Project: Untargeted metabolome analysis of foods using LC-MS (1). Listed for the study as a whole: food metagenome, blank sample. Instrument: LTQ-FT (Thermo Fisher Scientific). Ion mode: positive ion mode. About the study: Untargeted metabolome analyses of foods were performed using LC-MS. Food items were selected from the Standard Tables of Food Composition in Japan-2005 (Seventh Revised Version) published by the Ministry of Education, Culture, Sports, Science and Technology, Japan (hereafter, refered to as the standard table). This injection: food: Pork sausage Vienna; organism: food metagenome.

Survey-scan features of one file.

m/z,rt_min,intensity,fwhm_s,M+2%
281.248,94.71,1.7e4,35,-
548.298,94.97,1.6e4,80,-
356.221,95.03,2.4e4,25,-
183.086,95.03,1.4e4,155,-
610.554,95.03,1.3e4,44,-
512.205,95.11,1.5e4,17,-
627.343,95.18,1.9e4,26,-
609.528,95.31,2.5e4,43,-
772.548,95.31,1.8e4,198,-
324.289,95.39,6.2e4,72,-
1215.566,95.39,5.5e4,22,29
635.251,95.39,3.3e4,44,-
338.268,95.39,2.3e4,22,-
265.252,95.39,1.4e4,35,-
596.294,95.39,6.6e3,27,-
412.305,95.46,7.7e4,27,-
238.216,95.46,5.5e4,31,-
597.208,95.46,1.4e4,31,-
298.246,95.46,7.4e3,41,-
329.286,95.46,6.1e3,62,-
605.305,95.46,5.6e3,45,-
434.311,95.62,1.2e4,23,-
629.356,95.70,2.3e4,28,-
368.221,95.70,2.2e4,23,-
748.365,95.70,1.7e4,27,-
639.559,95.70,8.3e3,58,-
287.147,95.70,7.2e3,120,-
612.319,95.70,5.8e3,27,-
621.303,95.77,8.7e4,222,-
1197.615,95.77,7.6e4,18,-
630.355,95.77,4.7e4,27,-
884.447,95.77,1.6e4,18,-
1221.603,95.77,9.0e3,18,-
638.328,95.85,2.7e4,241,-
440.269,95.85,7.6e3,58,-
631.276,95.92,2.8e4,32,-
645.290,95.92,1.3e4,39,-
640.337,95.92,9.9e3,63,-
613.821,95.92,8.3e3,36,-
571.284,95.92,5.1e3,27,-
